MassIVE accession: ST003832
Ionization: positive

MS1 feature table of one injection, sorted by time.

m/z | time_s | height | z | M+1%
178.118 | 273 | 2.1e5 | - | -
176.175 | 273 | 1.2e5 | - | -
766.572 | 273 | 1.2e5 | - | -
731.540 | 273 | 1.0e5 | - | -
227.139 | 273 | 8.6e4 | - | -
227.085 | 273 | 8.3e4 | - | -
173.110 | 273 | 8.2e4 | - | -
577.176 | 275 | 1.9e5 | - | -
575.177 | 275 | 1.5e5 | - | -
500.185 | 275 | 1.4e5 | - | -
546.163 | 275 | 1.2e5 | - | -
176.125 | 275 | 1.1e5 | - | -
650.210 | 275 | 1.0e5 | - | -
682.217 | 275 | 8.6e4 | - | -
440.084 | 275 | 8.3e4 | - | -
198.076 | 276 | 8.6e4 | - | -
202.035 | 276 | 7.0e4 | - | -
245.113 | 276 | 6.6e4 | - | -
378.083 | 278 | 4.1e5 | - | -
145.030 | 278 | 1.9e5 | - | -
393.159 | 278 | 1.5e5 | - | -
497.032 | 278 | 1.1e5 | - | -
496.340 | 278 | 7.9e4 | - | -
510.212 | 279 | 2.1e5 | - | -
206.048 | 279 | 1.9e5 | - | -
228.123 | 279 | 8.8e4 | - | -
157.135 | 279 | 8.8e4 | - | -
380.099 | 281 | 1.2e5 | - | -
377.087 | 281 | 1.2e5 | - | -
213.160 | 281 | 9.3e4 | - | -
176.092 | 281 | 6.9e4 | - | -
425.129 | 282 | 1.3e5 | - | -
310.248 | 282 | 1.0e5 | - | -
354.102 | 282 | 9.3e4 | - | -
487.158 | 282 | 8.1e4 | - | -
435.182 | 282 | 8.0e4 | - | -
231.097 | 284 | 3.2e5 | - | -
187.108 | 284 | 1.5e5 | - | -
242.066 | 284 | 1.3e5 | - | -
379.087 | 284 | 1.1e5 | - | -
477.066 | 284 | 1.0e5 | - | -
400.065 | 284 | 9.6e4 | - | -
491.060 | 284 | 8.9e4 | - | -
309.227 | 284 | 8.8e4 | - | -
227.183 | 284 | 7.1e4 | - | -
423.129 | 285 | 2.3e5 | - | -
289.102 | 285 | 2.2e5 | - | -
260.076 | 285 | 2.0e5 | - | -
205.051 | 285 | 1.8e5 | - | -
273.119 | 285 | 1.8e5 | - | -
176.071 | 285 | 1.6e5 | - | -
139.050 | 285 | 8.8e4 | - | -
565.166 | 285 | 8.2e4 | - | -
147.055 | 285 | 8.0e4 | - | -
235.092 | 285 | 7.6e4 | - | -
197.092 | 287 | 1.7e5 | - | -
436.108 | 287 | 1.7e5 | - | -
500.142 | 287 | 1.6e5 | - | -
218.102 | 287 | 1.3e5 | - | -
557.148 | 287 | 1.1e5 | - | -
251.175 | 287 | 1.0e5 | - | -
147.092 | 287 | 8.2e4 | - | -
371.315 | 287 | 7.8e4 | - | -
296.131 | 287 | 7.7e4 | - | -
472.110 | 287 | 7.4e4 | - | -
247.042 | 287 | 5.8e4 | - | -
540.137 | 288 | 3.2e5 | - | -
353.116 | 288 | 3.0e5 | - | -
415.065 | 288 | 2.3e5 | - | -
439.124 | 288 | 1.8e5 | - | -
348.092 | 288 | 1.4e5 | - | -
441.123 | 288 | 1.3e5 | - | -
171.029 | 288 | 1.1e5 | - | -
460.087 | 288 | 1.0e5 | - | -
244.081 | 288 | 8.2e4 | - | -
586.141 | 288 | 7.3e4 | - | -
271.064 | 288 | 6.2e4 | - | -
178.071 | 288 | 5.6e4 | - | -
144.066 | 290 | 1.4e5 | - | -
246.060 | 290 | 8.2e4 | - | -
568.131 | 290 | 7.6e4 | - | -
448.053 | 290 | 6.3e4 | - | -
123.092 | 290 | 5.1e4 | - | -
558.145 | 291 | 4.6e5 | 1 | 26
103.039 | 291 | 1.4e5 | - | -
217.071 | 291 | 8.1e4 | - | -
509.071 | 291 | 7.3e4 | - | -
181.084 | 291 | 7.1e4 | - | -
451.123 | 291 | 5.9e4 | - | -
343.063 | 293 | 1.4e5 | - | -
306.099 | 293 | 8.3e4 | - | -
471.031 | 293 | 7.4e4 | - | -
454.117 | 293 | 6.9e4 | - | -
227.139 | 293 | 5.9e4 | - | -
202.071 | 294 | 4.4e5 | - | -
304.113 | 294 | 1.9e5 | - | -
200.176 | 294 | 1.2e5 | - | -
158.101 | 294 | 8.7e4 | - | -
169.134 | 294 | 7.9e4 | - | -
616.151 | 294 | 7.6e4 | - | -
539.141 | 294 | 7.4e4 | - | -
215.066 | 294 | 7.2e4 | - | -
74.060 | 294 | 7.2e4 | - | -
276.071 | 294 | 5.6e4 | - | -
434.079 | 296 | 3.1e5 | - | -
600.157 | 296 | 2.2e5 | - | -
376.087 | 296 | 1.3e5 | - | -
248.095 | 296 | 1.2e5 | - | -
321.081 | 296 | 1.1e5 | - | -
632.183 | 296 | 9.9e4 | - | -
118.050 | 296 | 9.4e4 | - | -
252.034 | 296 | 8.9e4 | - | -
508.116 | 296 | 7.5e4 | - | -
193.143 | 296 | 6.2e4 | - | -
156.029 | 296 | 6.1e4 | - | -
554.152 | 296 | 5.8e4 | - | -
228.232 | 296 | 5.5e4 | - | -
207.069 | 297 | 1.3e5 | - | -
173.083 | 297 | 1.3e5 | - | -
400.243 | 297 | 1.0e5 | - | -
445.075 | 297 | 8.9e4 | - | -
506.116 | 297 | 8.9e4 | - | -
142.050 | 297 | 8.7e4 | - | -
581.199 | 297 | 7.9e4 | - | -
584.163 | 297 | 7.7e4 | - | -
431.039 | 297 | 7.1e4 | - | -
198.149 | 297 | 6.3e4 | - | -
284.294 | 297 | 5.3e4 | - | -
465.151 | 299 | 1.5e5 | - | -
454.061 | 299 | 6.8e4 | - | -
254.087 | 299 | 6.5e4 | - | -
306.081 | 299 | 5.7e4 | - | -
250.092 | 300 | 3.6e5 | - | -
137.071 | 300 | 2.5e5 | - | -
173.100 | 300 | 1.9e5 | - | -
229.082 | 300 | 1.4e5 | - | -
523.205 | 300 | 1.3e5 | - | -
512.178 | 300 | 1.2e5 | - | -
600.240 | 300 | 1.1e5 | - | -
602.240 | 300 | 1.1e5 | - | -
466.200 | 300 | 1.1e5 | - | -
248.076 | 300 | 1.0e5 | - | -
173.153 | 300 | 8.1e4 | - | -
217.107 | 300 | 6.8e4 | - | -
230.066 | 300 | 6.2e4 | - | -
237.169 | 300 | 6.0e4 | - | -
232.081 | 302 | 2.8e5 | - | -
174.089 | 302 | 2.0e5 | - | -
429.081 | 302 | 1.8e5 | - | -
209.092 | 302 | 1.2e5 | - | -
537.197 | 302 | 9.3e4 | - | -
391.170 | 302 | 8.5e4 | - | -
310.113 | 302 | 8.1e4 | - | -
313.175 | 302 | 6.4e4 | - | -
162.998 | 302 | 5.5e4 | - | -
449.049 | 303 | 2.5e5 | - | -
173.099 | 303 | 1.5e5 | - | -
139.113 | 303 | 8.2e4 | - | -
114.074 | 303 | 6.9e4 | - | -
561.205 | 305 | 9.9e4 | - | -
571.187 | 305 | 9.9e4 | - | -
381.186 | 305 | 7.4e4 | - | -
435.080 | 305 | 7.0e4 | - | -
564.170 | 305 | 6.0e4 | - | -
168.123 | 305 | 5.7e4 | - | -
538.194 | 306 | 2.9e5 | - | -
530.199 | 306 | 1.5e5 | - | -
617.228 | 306 | 1.4e5 | - | -
302.098 | 306 | 1.4e5 | - | -
514.157 | 306 | 1.4e5 | - | -
139.124 | 306 | 7.8e4 | - | -
755.338 | 306 | 7.8e4 | - | -
556.168 | 306 | 7.8e4 | - | -
566.188 | 306 | 7.2e4 | - | -
173.032 | 306 | 6.7e4 | - | -
344.177 | 306 | 6.5e4 | - | -
74.060 | 306 | 5.6e4 | - | -
163.133 | 306 | 5.5e4 | - | -
132.099 | 308 | 3.1e5 | - | -
548.209 | 308 | 3.0e5 | - | -
523.182 | 308 | 3.0e5 | - | -
583.203 | 308 | 2.9e5 | - | -
554.188 | 308 | 1.9e5 | - | -
529.095 | 308 | 1.3e5 | - | -
673.281 | 308 | 1.3e5 | - | -
680.299 | 308 | 1.2e5 | - | -
532.199 | 308 | 1.2e5 | - | -
622.245 | 308 | 1.0e5 | - | -
496.146 | 308 | 9.7e4 | - | -
138.092 | 308 | 8.4e4 | - | -
623.241 | 309 | 2.7e5 | - | -
747.318 | 309 | 2.6e5 | 1 | 27
552.173 | 309 | 2.2e5 | - | -
290.086 | 309 | 1.4e5 | - | -
180.080 | 309 | 6.8e4 | - | -
639.210 | 309 | 6.2e4 | - | -
452.176 | 309 | 5.6e4 | - | -
615.228 | 311 | 1.6e5 | - | -
590.220 | 311 | 1.5e5 | - | -
545.212 | 311 | 1.4e5 | - | -
304.299 | 311 | 9.2e4 | - | -
633.251 | 311 | 8.2e4 | - | -
588.194 | 311 | 8.1e4 | - | -
553.121 | 311 | 4.7e4 | - | -
602.210 | 312 | 4.0e5 | - | -
544.193 | 312 | 1.3e5 | - | -
559.189 | 312 | 1.3e5 | - | -
171.048 | 312 | 8.4e4 | - | -
753.337 | 312 | 7.9e4 | - | -
281.134 | 312 | 7.6e4 | - | -
426.104 | 314 | 5.0e5 | - | -
221.113 | 314 | 5.0e5 | - | -
754.336 | 314 | 2.5e5 | - | -
132.097 | 314 | 1.3e5 | - | -
207.124 | 314 | 8.7e4 | - | -
168.069 | 314 | 8.7e4 | - | -
139.076 | 314 | 8.2e4 | - | -
176.092 | 314 | 5.9e4 | - | -
455.132 | 314 | 5.7e4 | - | -
645.224 | 315 | 1.4e5 | - | -
202.180 | 315 | 8.5e4 | - | -
497.187 | 315 | 7.6e4 | - | -
761.352 | 315 | 7.3e4 | - | -
746.322 | 315 | 6.2e4 | - | -
243.097 | 315 | 5.6e4 | - | -
164.092 | 315 | 4.5e4 | - | -
337.160 | 317 | 1.2e5 | - | -
169.134 | 317 | 7.2e4 | - | -
638.207 | 318 | 2.3e5 | - | -
230.113 | 318 | 1.4e5 | - | -
86.060 | 318 | 1.1e5 | - | -
235.092 | 318 | 6.2e4 | - | -
167.045 | 318 | 5.9e4 | - | -
178.071 | 318 | 5.3e4 | - | -
160.097 | 318 | 4.8e4 | - | -
184.108 | 320 | 7.9e4 | - | -
208.154 | 320 | 6.4e4 | - | -
156.029 | 320 | 5.8e4 | - | -
75.055 | 321 | 6.7e4 | - | -
448.053 | 321 | 5.8e4 | - | -
100.076 | 321 | 5.7e4 | - | -
101.115 | 321 | 5.2e4 | - | -
256.092 | 323 | 8.4e4 | - | -
414.069 | 323 | 6.1e4 | - | -
367.093 | 323 | 5.9e4 | - | -
477.045 | 323 | 4.2e4 | - | -
237.169 | 324 | 6.1e4 | - | -
158.081 | 324 | 5.2e4 | - | -
247.042 | 324 | 5.0e4 | - | -
232.093 | 324 | 5.0e4 | - | -
432.237 | 324 | 4.1e4 | - | -
130.061 | 326 | 2.6e5 | - | -
130.086 | 326 | 6.9e4 | - | -
582.183 | 326 | 6.8e4 | - | -
248.113 | 326 | 4.3e4 | - | -
240.142 | 326 | 4.2e4 | - | -
128.071 | 326 | 3.9e4 | - | -
256.175 | 327 | 5.5e4 | - | -
114.055 | 327 | 4.7e4 | - | -
193.090 | 329 | 7.5e4 | - | -
217.118 | 329 | 4.7e4 | - | -
569.186 | 332 | 6.4e4 | - | -
133.108 | 332 | 6.3e4 | - | -
451.136 | 332 | 6.3e4 | - | -
286.139 | 332 | 5.9e4 | - | -
719.288 | 332 | 5.5e4 | - | -
203.175 | 332 | 4.7e4 | - | -
231.143 | 332 | 4.2e4 | - | -
213.123 | 333 | 1.4e5 | - | -
555.208 | 333 | 1.4e5 | - | -
248.170 | 333 | 1.0e5 | - | -
483.163 | 333 | 7.6e4 | - | -
446.094 | 333 | 6.6e4 | - | -
386.128 | 333 | 6.2e4 | - | -
377.099 | 333 | 5.2e4 | - | -
190.082 | 335 | 4.7e5 | - | -
208.064 | 335 | 1.2e5 | - | -
562.224 | 335 | 7.7e4 | - | -
127.073 | 335 | 6.4e4 | - | -
347.097 | 335 | 4.8e4 | - | -
264.107 | 336 | 3.8e5 | 1 | 12
570.183 | 336 | 3.0e5 | - | -
740.321 | 336 | 2.1e5 | 1 | 24
577.200 | 336 | 1.8e5 | - | -
134.106 | 336 | 1.4e5 | - | -
268.173 | 336 | 1.2e5 | - | -
141.123 | 336 | 9.6e4 | - | -
454.172 | 336 | 6.9e4 | - | -
340.104 | 336 | 6.2e4 | - | -
338.134 | 336 | 5.2e4 | - | -
130.159 | 338 | 5.0e5 | 1 | 8
496.183 | 338 | 3.5e5 | - | -
563.221 | 338 | 3.2e5 | 1 | 18
127.039 | 338 | 2.8e5 | - | -
261.155 | 338 | 2.1e5 | - | -
503.200 | 338 | 1.8e5 | - | -
733.303 | 338 | 1.7e5 | 1 | 36
541.216 | 338 | 1.4e5 | - | -
694.315 | 338 | 1.3e5 | - | -
603.213 | 338 | 1.2e5 | - | -
687.296 | 338 | 8.1e4 | - | -
601.214 | 338 | 7.7e4 | - | -
715.292 | 338 | 6.5e4 | - | -
386.073 | 338 | 6.0e4 | - | -
189.051 | 338 | 5.9e4 | - | -
158.045 | 338 | 5.9e4 | - | -
116.143 | 338 | 5.3e4 | - | -
540.173 | 338 | 5.2e4 | - | -
726.305 | 338 | 4.9e4 | - | -
306.081 | 338 | 3.9e4 | - | -
309.227 | 339 | 7.9e4 | - | -
325.129 | 339 | 7.5e4 | - | -
619.235 | 339 | 7.0e4 | - | -
207.061 | 339 | 6.6e4 | - | -
231.124 | 339 | 6.5e4 | - | -
125.090 | 339 | 5.9e4 | - | -
528.173 | 339 | 5.4e4 | - | -
227.102 | 339 | 4.9e4 | - | -
275.123 | 339 | 4.6e4 | - | -
420.150 | 341 | 4.0e5 | 1 | 24
394.170 | 341 | 2.5e5 | - | -
427.167 | 341 | 2.3e5 | - | -
346.076 | 341 | 1.4e5 | - | -
338.155 | 341 | 7.0e4 | - | -
193.134 | 341 | 5.3e4 | - | -
447.091 | 342 | 2.1e5 | - | -
609.226 | 342 | 2.1e5 | - | -
245.065 | 344 | 3.5e5 | - | -
440.084 | 344 | 1.3e5 | - | -
370.233 | 344 | 1.2e5 | - | -
510.162 | 344 | 1.1e5 | - | -
145.061 | 344 | 1.1e5 | - | -
170.118 | 344 | 8.9e4 | - | -
377.250 | 344 | 8.5e4 | - | -
482.167 | 344 | 8.5e4 | - | -
215.139 | 344 | 7.6e4 | - | -
478.155 | 344 | 6.2e4 | - | -
735.283 | 344 | 5.6e4 | - | -
502.203 | 344 | 5.4e4 | - | -
305.153 | 345 | 2.5e5 | - | -
368.099 | 345 | 2.3e5 | - | -
401.187 | 345 | 1.5e5 | - | -
138.122 | 345 | 1.3e5 | - | -
180.146 | 345 | 1.3e5 | - | -
624.191 | 345 | 1.2e5 | - | -
631.208 | 345 | 7.0e4 | - | -
126.101 | 345 | 6.4e4 | - | -
395.173 | 345 | 6.4e4 | - | -
145.986 | 345 | 5.5e4 | - | -
221.121 | 345 | 5.3e4 | - | -
101.115 | 345 | 5.3e4 | - | -
133.099 | 347 | 2.1e5 | - | -
173.129 | 347 | 1.5e5 | - | -
91.107 | 347 | 1.5e5 | - | -
339.139 | 347 | 1.0e5 | - | -
721.267 | 347 | 1.0e5 | - | -
139.124 | 348 | 1.1e5 | - | -
116.071 | 348 | 1.0e5 | - | -
132.142 | 348 | 8.7e4 | - | -
139.162 | 348 | 7.8e4 | - | -
236.064 | 348 | 6.9e4 | - | -
152.071 | 348 | 6.3e4 | - | -
261.108 | 348 | 5.7e4 | - | -
231.097 | 350 | 4.8e5 | 1 | 13
216.086 | 350 | 1.8e5 | - | -
259.092 | 350 | 9.9e4 | - | -
145.050 | 350 | 8.4e4 | - | -
225.072 | 350 | 8.0e4 | - | -
728.284 | 350 | 6.8e4 | - | -
224.076 | 351 | 4.5e5 | - | -
131.082 | 351 | 4.2e5 | - | -
195.038 | 351 | 4.1e5 | - | -
204.087 | 351 | 3.3e5 | - | -
544.168 | 351 | 2.4e5 | 1 | 24
293.117 | 351 | 2.3e5 | - | -
132.107 | 351 | 1.5e5 | - | -
348.161 | 351 | 1.2e5 | - | -
198.076 | 351 | 1.2e5 | - | -
185.165 | 351 | 1.0e5 | - | -
548.148 | 351 | 1.0e5 | - | -
324.092 | 351 | 9.9e4 | - | -
320.108 | 351 | 9.2e4 | - | -
140.125 | 351 | 8.8e4 | - | -
180.094 | 351 | 8.3e4 | - | -
323.144 | 351 | 8.1e4 | - | -
134.118 | 351 | 8.0e4 | - | -
354.066 | 351 | 7.0e4 | - | -
168.066 | 351 | 6.0e4 | - | -
334.124 | 351 | 5.2e4 | - | -
377.145 | 353 | 1.8e5 | - | -
276.119 | 353 | 9.9e4 | - | -
211.011 | 353 | 5.9e4 | - | -
366.119 | 354 | 5.4e4 | - | -
473.129 | 354 | 5.3e4 | - | -
322.106 | 356 | 3.2e5 | 1 | 15
571.165 | 356 | 9.0e4 | - | -
218.085 | 356 | 7.6e4 | - | -
213.087 | 356 | 6.2e4 | - | -
85.028 | 356 | 6.0e4 | - | -
604.189 | 356 | 5.3e4 | - | -
